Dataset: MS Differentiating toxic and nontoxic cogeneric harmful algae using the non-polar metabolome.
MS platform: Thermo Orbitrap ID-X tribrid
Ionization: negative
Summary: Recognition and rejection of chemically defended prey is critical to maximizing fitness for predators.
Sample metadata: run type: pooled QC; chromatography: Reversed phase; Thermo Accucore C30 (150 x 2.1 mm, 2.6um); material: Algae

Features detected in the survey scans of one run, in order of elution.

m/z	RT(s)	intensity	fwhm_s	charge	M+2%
351.008	308	1.1e5	19	-	-
1005.635	308	1.1e5	4	1	-
173.435	308	1.4e5	4	-	-
844.608	309	2.3e5	4	1	-
323.013	309	1.5e5	28	-	-
779.652	309	3.0e5	4	1	-
259.002	309	1.7e5	29	-	-
951.591	309	1.3e5	10	1	-
241.011	309	1.2e5	16	-	-
355.019	310	1.9e5	28	-	-
769.547	310	1.3e5	6	1	-
729.512	310	2.4e5	6	1	-
1080.698	311	1.7e5	4	1	-
660.488	311	3.9e5	5	1	-
805.668	311	3.5e5	5	1	19
774.465	311	1.4e5	4	-	-
1227.670	312	4.3e5	5	1	33
653.480	312	3.1e5	4	1	-
853.554	312	1.4e5	6	1	-
613.331	312	1.3e5	4	-	-
487.020	312	1.3e5	31	-	-
419.032	312	1.2e5	43	-	-
785.566	313	4.9e5	4	1	16
753.555	313	1.4e5	3	1	-
831.572	313	1.2e5	3	-	-
695.503	313	3.8e5	4	1	-
627.465	313	3.0e5	3	1	-
686.503	313	1.5e5	6	1	-
622.586	313	1.4e5	7	-	-
584.525	314	5.2e5	5	1	-
649.513	314	4.4e5	4	1	-
642.531	314	4.1e5	4	1	-
749.534	314	3.1e5	5	1	-
571.497	314	2.2e5	4	1	35
592.575	314	2.2e5	7	-	-
719.656	314	2.1e5	7	-	-
639.484	314	1.9e5	10	1	-
537.490	314	1.4e5	5	-	-
981.524	314	1.3e5	11	-	-
387.026	314	1.2e5	10	-	-
1066.655	314	5.2e5	4	1	32
1252.977	314	1.7e5	4	-	-
511.485	314	1.5e5	4	-	-
638.536	314	1.4e5	4	-	-
844.571	314	1.3e5	4	-	-
1086.648	314	1.3e5	4	1	-
731.594	314	1.1e5	4	-	-
665.500	315	6.9e5	4	1	-
1018.661	315	6.1e5	5	1	23
1253.974	315	5.3e5	4	1	36
993.647	315	1.7e5	8	1	-
667.515	315	1.5e5	4	-	-
1225.981	315	1.4e5	3	-	-
940.645	315	1.2e5	4	-	-
1279.974	316	3.0e5	4	1	38
1490.058	316	3.0e5	3	1	80
635.598	316	2.0e5	7	1	-
1324.309	316	1.7e5	3	1	68
625.460	316	1.6e5	3	1	-
855.636	316	1.4e5	5	1	-
1626.110	316	1.3e5	4	1	73
736.535	316	4.1e5	3	1	-
658.518	316	1.8e5	4	1	-
1177.724	316	1.5e5	4	-	-
1115.609	316	1.3e5	7	1	-
983.539	316	1.3e5	6	-	-
255.233	316	1.2e5	4	-	-
622.541	316	1.1e5	2	-	-
1577.079	317	4.8e5	3	1	70
782.525	317	3.8e5	4	1	-
1859.206	317	2.6e5	3	1	95
1542.022	317	2.0e5	4	1	-
628.552	317	1.3e5	4	-	-
747.484	318	5.6e5	4	1	-
1089.504	318	1.7e5	6	-	-
961.963	318	1.1e5	3	-	-
173.435	318	2.3e5	7	-	-
764.581	318	2.2e5	5	1	-
746.487	318	2.0e5	3	-	-
1699.093	318	1.9e5	6	1	85
1684.081	318	1.2e5	3	1	78
945.203	318	1.1e5	3	-	-
1837.065	319	4.1e5	4	1	63
1570.038	319	3.5e5	3	1	47
1132.826	319	1.7e5	5	-	-
1382.772	319	1.4e5	6	1	-
1932.056	319	1.3e5	4	-	-
943.501	319	6.3e5	6	1	46
1725.109	320	4.6e5	4	1	-
1836.062	320	2.0e5	4	-	-
1069.666	320	1.9e5	5	1	-
801.565	320	1.4e5	4	-	-
997.519	321	1.1e5	7	-	-
705.512	321	2.6e5	6	1	-
1517.057	321	1.9e5	3	1	98
722.503	321	1.7e5	3	1	-
1027.493	321	1.6e5	3	1	-
884.564	322	3.1e5	5	1	-
1479.041	322	2.4e5	3	1	56
1878.054	322	2.2e5	4	1	-
676.513	322	1.8e5	4	1	-
994.634	322	1.1e5	3	-	-
694.563	323	4.2e5	3	1	-
796.503	323	2.5e5	4	-	-
591.572	323	2.1e5	8	-	-
787.552	323	1.7e5	4	1	-
598.497	323	1.6e5	4	-	-
592.575	323	1.4e5	7	-	-
945.649	323	1.2e5	12	-	-
799.506	323	1.1e5	4	-	-
900.658	323	7.0e5	5	1	22
1354.005	323	4.5e5	5	1	45
775.558	323	3.8e5	5	1	-
1880.059	323	3.2e5	4	1	38
1380.003	323	2.3e5	3	1	-
667.515	323	2.1e5	5	1	-
635.598	323	1.7e5	13	1	-
1059.493	323	1.5e5	7	-	-
560.481	323	1.4e5	3	-	-
800.626	324	5.2e5	5	1	-
905.652	324	3.8e5	5	1	-
923.507	324	1.5e5	6	1	-
675.476	324	7.8e5	6	1	29
799.482	324	6.0e5	7	1	14
481.427	324	5.5e5	4	1	-
1121.934	324	1.4e5	4	1	-
947.678	324	1.4e5	6	-	-
255.233	324	1.2e5	6	-	-
865.484	324	1.2e5	6	-	-
159.975	325	2.3e5	17	-	-
1083.501	325	2.2e5	3	1	53
1275.889	325	1.9e5	5	1	43
929.493	325	1.7e5	4	1	-
694.524	325	1.6e5	3	-	-
507.443	325	1.4e5	6	-	-
156.981	325	1.3e5	9	-	-
1037.511	325	6.9e5	6	1	25
1894.048	325	4.2e5	4	-	-
959.496	325	3.9e5	4	1	50
827.589	326	7.4e5	6	1	-
991.505	326	4.5e5	7	1	24
1041.582	326	2.9e5	6	1	31
915.551	326	2.4e5	3	1	-
170.833	326	2.1e5	4	-	-
1608.045	326	1.5e5	4	-	-
995.663	326	1.4e5	11	-	-
924.521	326	1.3e5	4	1	-
897.662	326	1.2e5	6	-	-
1893.072	326	1.1e5	3	-	-
869.561	326	6.9e5	6	1	-
791.545	326	6.2e5	5	1	36
1352.028	326	4.3e5	4	1	29
173.436	326	2.2e5	7	-	-
605.587	326	1.8e5	9	-	-
818.564	326	1.7e5	4	1	-
1014.517	326	1.4e5	3	-	-
971.665	326	1.3e5	9	-	-
1849.046	326	1.2e5	3	1	-
898.666	326	1.2e5	6	-	-
411.384	326	1.2e5	8	-	-
691.599	327	6.5e5	5	1	-
913.534	327	4.2e5	5	1	-
1007.865	327	1.8e5	5	1	-
691.500	327	1.6e5	6	-	-
467.284	327	5.3e5	4	-	-
1635.070	327	2.4e5	4	-	-
1380.022	327	2.3e5	4	1	43
367.358	327	2.2e5	6	1	-
1305.900	327	2.0e5	4	1	42
953.549	327	1.6e5	3	-	-
1019.663	327	1.6e5	10	-	-
691.515	327	1.1e5	8	1	-
825.498	328	5.9e5	7	1	18
717.615	328	5.8e5	5	1	16
1378.044	328	3.4e5	4	1	-
1033.881	328	2.8e5	4	1	28
1045.681	328	1.4e5	5	1	-
1634.068	328	1.4e5	4	-	-
577.520	328	1.3e5	7	-	-
887.626	328	1.2e5	4	-	-
1060.496	328	1.2e5	7	-	-
735.589	328	1.1e5	6	-	-
858.595	329	2.4e5	4	-	-
761.605	329	1.5e5	4	-	-
1763.097	329	1.4e5	3	-	-
1618.037	329	1.2e5	4	1	-
1273.874	329	2.8e5	4	1	-
633.557	330	3.9e5	5	1	-
719.656	330	2.0e5	14	-	-
954.515	330	1.3e5	4	-	-
827.539	331	4.7e5	5	1	31
293.176	331	3.2e5	23	-	-
1406.037	331	2.3e5	4	1	34
880.578	331	2.2e5	3	-	-
707.656	331	1.8e5	7	1	-
1620.043	331	1.4e5	3	-	-
881.575	331	7.0e5	4	1	19
299.099	331	3.8e5	12	-	-
248.961	331	3.0e5	4	-	-
823.515	331	3.0e5	7	1	-
